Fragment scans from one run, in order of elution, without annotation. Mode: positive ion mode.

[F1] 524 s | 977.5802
184.0760 1
243.2110 1
279.2315 3
335.2571 2
337.2752 3
338.2735 1
339.2874 4
353.2704 6
371.2747 2
631.4872 2
633.5039 2
681.3433 4
699.3580 2
977.5807 100

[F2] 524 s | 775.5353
95.0841 8
184.0706 15
306.2791 46
307.2878 11
320.2570 8
335.2608 25
337.2792 10
338.2689 9
429.3468 7
521.4348 9
595.4677 13
613.4813 100
614.4893 48
615.4846 13

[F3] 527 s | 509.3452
187.0279 1
205.0406 1
209.0816 2
256.2631 1
455.3353 14
456.3457 1
507.3186 3
509.3455 100

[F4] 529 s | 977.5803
306.2782 3
308.2946 2
337.2743 2
338.2809 3
339.2838 2
351.2531 2
615.4999 2
683.3791 2
697.3449 3
698.3350 2
975.5607 8
977.5795 100

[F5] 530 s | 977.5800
277.2143 3
295.2244 2
308.2974 2
337.2734 8
338.2770 4
351.2558 2
353.2680 2
575.5040 2
631.4967 2
632.4899 2
683.3659 7
697.3369 5
975.5626 53
977.5804 100

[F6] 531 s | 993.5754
184.0723 6
337.2741 5
683.3650 9
684.3594 7
993.5703 100

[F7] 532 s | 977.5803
277.2118 4
306.2794 7
308.2948 3
337.2747 8
339.2874 5
351.2538 4
370.2660 4
631.4933 4
697.3387 4
973.4969 4
973.6154 27
974.6121 26
975.5659 39
977.5770 100

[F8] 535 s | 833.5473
184.0733 87
522.3128 5
831.5213 74
833.5497 100

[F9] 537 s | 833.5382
104.1057 5
123.0421 4
184.0739 80
185.0771 7
197.0858 4
521.3089 4
537.3046 4
553.2988 5
650.4514 4
654.6052 5
778.6104 4
830.5199 5
831.5222 41
833.5355 100

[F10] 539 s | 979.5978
279.2334 5
306.2750 5
339.2919 11
353.2650 8
371.2710 6
575.5142 9
618.5071 5
635.5267 10
684.3663 5
975.5548 17
975.6264 9
976.5751 7
977.5761 14
979.5942 100

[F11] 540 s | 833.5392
124.9998 4
184.0731 69
185.0778 3
337.2740 4
387.2264 4
521.3054 9
522.3046 3
537.3159 4
553.3118 3
655.6212 4
778.5870 3
830.5448 4
831.5192 18
833.5411 100

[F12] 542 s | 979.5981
616.5027 1
683.3621 3
684.3637 1
699.3543 1
700.3657 1
977.5746 1
979.5968 100

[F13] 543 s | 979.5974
683.3646 4
684.3637 2
699.3566 2
700.3590 1
817.5453 1
979.5964 100

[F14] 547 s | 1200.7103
262.2535 37
263.2537 9
365.1057 10
381.2950 8
504.4777 8
516.4778 32
517.4811 13
518.4957 9
534.4875 100
535.4909 27
536.4974 9
696.5405 16
697.5431 8
979.5880 14

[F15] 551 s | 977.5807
337.2739 1
683.3629 3
684.3674 1
697.3408 3
698.3371 1
815.5234 1
977.5801 100

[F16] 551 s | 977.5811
337.2714 1
341.3010 1
351.2462 1
575.5020 1
614.4831 1
615.5024 1
683.3664 3
684.3649 1
697.3412 4
698.3391 2
699.3536 1
815.5302 1
816.5322 1
977.5812 100

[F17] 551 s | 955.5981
135.1169 5
179.1433 19
259.2047 10
277.2164 47
278.2221 8
335.2566 6
337.2743 62
338.2783 13
351.2537 52
352.2555 13
613.4829 100
614.4861 38
615.4901 11
775.5461 5

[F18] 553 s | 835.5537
184.0733 28
335.2207 3
521.3113 10
654.6214 3
833.5378 100
835.5493 30

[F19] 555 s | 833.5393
184.0729 18
245.2277 2
335.2125 2
337.2782 6
338.2752 2
389.2413 2
521.3112 9
522.3064 2
553.2988 3
554.3076 2
654.6168 2
830.5139 4
831.5134 5
833.5385 100

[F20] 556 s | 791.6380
184.0729 100
185.0768 9
269.1732 7
277.2195 5
337.2754 23
338.2761 8
407.3121 26
408.3202 6
531.4039 17
532.4079 6
603.5344 5
605.5491 12
613.4836 8
788.5509 8

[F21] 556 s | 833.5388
149.1303 1
184.0735 21
185.0746 2
335.2217 4
337.2717 4
389.2431 2
521.3082 12
522.3119 3
553.3029 4
653.4856 2
654.6082 1
830.5004 1
831.5209 2
833.5378 100

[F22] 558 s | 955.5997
109.1014 5
151.1093 6
184.0719 6
277.2164 65
278.2202 15
337.2744 76
338.2776 20
339.2838 5
351.2537 44
352.2610 10
613.4831 100
614.4858 42
615.4831 11
955.5973 16

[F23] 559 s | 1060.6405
554.5079 8
1060.6427 100

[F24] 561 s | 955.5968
184.0735 1
277.2175 7
278.2192 2
337.2733 7
338.2795 2
351.2510 3
613.4805 9
614.4851 5
615.4946 2
659.3566 2
699.3546 5
815.5298 2
953.5763 1
955.5945 100

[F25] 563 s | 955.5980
149.1332 1
184.0739 1
277.2142 1
313.2726 1
314.2825 1
337.2748 2
613.4826 1
659.3760 2
660.3634 1
699.3526 3
700.3679 1
793.5510 1
953.5909 1
955.5971 100

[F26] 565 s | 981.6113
184.0728 1
306.2772 1
308.2959 1
575.5021 1
619.5307 1
620.5303 1
637.5378 1
685.3793 4
686.3830 1
699.3564 2
977.5765 2
978.5895 2
979.5968 6
981.6116 100

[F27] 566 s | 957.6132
261.2215 8
279.2321 20
280.2361 4
335.2587 6
337.2739 100
338.2766 26
339.2830 4
353.2686 31
354.2724 8
479.3019 4
615.4986 39
616.5005 16
777.5502 11
955.5898 6

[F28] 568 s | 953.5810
243.2117 3
261.2213 9
279.2320 17
280.2369 4
335.2575 7
337.2740 57
338.2777 10
353.2683 31
354.2747 5
615.4978 26
616.5002 8
777.5513 6
778.5488 3
953.5809 100

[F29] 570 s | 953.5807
261.2217 13
263.2339 6
279.2325 16
335.2610 9
337.2734 100
338.2786 13
353.2686 54
354.2738 6
615.4974 50
616.5051 17
633.5110 6
759.5394 8
777.5518 11
953.5856 19

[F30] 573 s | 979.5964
193.0825 1
271.1150 1
306.2779 2
308.2906 2
575.5070 2
576.5143 1
685.3755 2
697.3488 2
699.3589 2
817.5408 1
977.5807 2
979.5976 100

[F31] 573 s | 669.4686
125.0957 9
171.1007 10
189.1119 8
227.1269 28
311.2948 28
335.2155 8
339.2858 7
397.2185 15
415.2327 13
483.3749 11
599.4201 8
666.6430 7
667.4628 7
669.4689 100

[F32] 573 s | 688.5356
123.0411 10
184.0717 29
244.2221 9
264.2670 14
283.2824 9
339.2893 7
437.2158 7
505.3531 12
508.4738 100
509.4755 44
526.4800 22
527.4869 10
685.4674 22
686.4855 8

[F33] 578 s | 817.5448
184.0732 25
185.0771 1
337.2767 1
521.3084 7
522.3160 3
537.3033 3
637.4763 1
761.4742 1
817.5446 100

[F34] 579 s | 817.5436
184.0734 5
319.2266 1
337.2747 1
499.3280 1
521.3093 11
522.3124 3
523.3150 1
537.3044 5
538.3096 2
817.5439 100

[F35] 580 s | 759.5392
184.0735 100
185.0752 11
337.2738 11
757.5554 3
759.5332 9

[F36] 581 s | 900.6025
184.0723 2
365.1125 1
597.4902 2
738.5471 2
739.5460 1
782.4777 1
783.4822 1
817.5400 1
900.6027 100

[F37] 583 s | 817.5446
184.0736 100
185.0766 6
521.3040 3
637.4793 6
815.5278 30
817.5434 37

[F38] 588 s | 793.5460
146.9827 3
184.0734 100
277.2140 5
337.2736 12
351.2494 4
605.5465 4
611.4648 10
613.4848 13
614.4843 6
724.5307 5
735.4540 5
736.4607 3
737.4720 9
793.5464 4

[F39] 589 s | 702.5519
121.0994 3
184.0742 100
185.0794 11
195.0986 3
247.2440 3
258.2473 8
264.2678 5
282.2793 7
339.2930 3
504.4843 4
522.4893 35
523.4915 16
524.4948 6
540.4999 9

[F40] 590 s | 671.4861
86.0979 1
184.0734 26
185.0756 1
264.2719 1
335.2204 12
336.2222 2
337.2755 2
391.2446 5
392.2503 2
601.4442 6
602.4446 2
668.6248 1
669.4722 3
671.4861 100

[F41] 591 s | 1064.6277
152.0718 6
220.0374 20
262.2518 12
448.1202 5
466.1333 8
544.5147 5
562.5159 12
563.5167 5
599.5046 100
600.5049 39
601.5085 11
818.5269 16
819.5299 10
1064.6307 8

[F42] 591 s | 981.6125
253.1012 2
306.2775 4
308.2963 3
337.2790 4
338.2748 2
342.7737 2
575.5103 3
685.3693 4
815.5276 4
816.5386 2
981.6113 100

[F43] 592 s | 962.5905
339.2881 2
353.2703 1
617.5093 1
681.3467 6
682.3533 2
683.3625 5
684.3625 2
799.5306 1
962.5897 100

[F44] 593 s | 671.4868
184.0735 100
232.1338 10
236.2378 18
237.2411 7
254.2467 5
264.2667 7
283.2654 6
311.2948 13
370.2365 6
388.2485 30
389.2517 11
391.2429 6
669.4696 59
671.4862 70

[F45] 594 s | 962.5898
681.3464 10
682.3512 3
683.3614 7
684.3691 2
799.5378 1
962.5906 100

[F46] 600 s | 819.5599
184.0734 63
185.0770 4
523.3264 11
524.3293 3
537.3067 6
817.5447 9
819.5594 100

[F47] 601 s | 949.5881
337.2719 2
600.5065 2
625.5182 3
647.5042 2
669.3508 3
670.3452 3
674.5046 3
683.3575 6
810.6155 2
949.5876 100

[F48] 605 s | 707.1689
135.1138 5
167.0551 6
184.0728 100
185.0756 5
343.0126 5
355.0705 9
356.0709 10
357.0703 11
360.0248 8
618.5285 5
673.4976 5
703.5054 5
705.4949 5
707.1699 90

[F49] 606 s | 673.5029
184.0737 39
195.0979 3
319.2235 6
333.2008 3
375.2523 4
376.2581 3
670.4759 9
671.4850 100
673.4997 59

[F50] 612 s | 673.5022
184.0721 25
232.1321 2
244.1724 2
333.2069 2
335.2201 15
336.2231 4
362.2751 2
388.2491 7
389.2533 2
391.2463 10
392.2509 2
670.4799 4
671.4880 30
673.5008 100

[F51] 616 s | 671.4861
123.0409 2
137.0554 2
184.0743 8
223.0923 2
283.2656 3
300.1789 1
311.2986 2
333.2053 2
335.2165 4
336.2224 2
339.2885 2
391.2491 5
669.4671 14
671.4855 100

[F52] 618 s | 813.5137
184.0736 68
533.2731 13
534.2744 2
535.2899 11
536.2988 4
637.4864 5
649.4952 3
813.5126 100

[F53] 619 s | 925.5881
188.0900 1
220.0352 3
239.2369 1
268.0604 1
304.0782 2
337.2783 1
623.5038 21
624.5063 9
625.5161 2
645.3549 2
683.3578 4
684.3668 2
763.5292 1
925.5875 100

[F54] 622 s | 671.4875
123.0407 1
184.0732 2
235.1280 1
277.2171 1
335.2145 1
337.2340 3
338.2373 1
339.2937 1
391.2458 19
392.2486 3
393.2628 1
669.4048 1
669.4836 1
671.4871 100

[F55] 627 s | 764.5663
131.0843 1
184.0758 4
327.2923 2
335.2599 2
337.2652 2
348.2891 1
418.2292 1
459.2210 1
761.5085 2
761.5502 2
762.5342 2
764.5652 100

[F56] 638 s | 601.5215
95.0846 6
123.1171 6
149.1336 5
217.1057 5
265.2537 5
306.2771 10
319.2211 6
322.2725 9
339.2928 5
545.4956 11
599.3837 6
599.4528 8
599.4991 20
601.5247 100

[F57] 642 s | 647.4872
123.0395 3
197.0808 2
217.1048 16
247.1721 2
277.2203 3
313.2756 2
391.2482 14
392.2489 3
393.2422 2
645.3430 2
645.4247 3
645.5001 4
645.5450 5
647.4852 100

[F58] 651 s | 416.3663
122.0724 4
123.0805 4
150.0676 24
151.0757 100
152.0816 15
164.0824 3
177.0911 6
191.1071 18
416.3665 29

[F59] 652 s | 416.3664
123.0805 4
150.0678 21
151.0757 100
152.0809 16
164.0825 3
177.0911 4
191.1073 19
192.1110 3
416.3661 23

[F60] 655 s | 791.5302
313.2741 1
483.2943 1
491.2992 1
507.2910 1
511.2913 8
512.2889 2
513.2944 1
535.2899 12
536.2933 5
537.2929 1
615.5010 4
616.5072 1
789.5475 4
791.5301 100

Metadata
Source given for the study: food metagenome
Mass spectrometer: maXis
Preparation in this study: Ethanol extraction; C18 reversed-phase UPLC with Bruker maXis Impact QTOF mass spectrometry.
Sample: method: C18 RP-UPLC, Bruker maXis Impact QTOF; extract: ethanol; material: food
Dataset: ONR - Human Diet - QTOF
Tags: food
Repository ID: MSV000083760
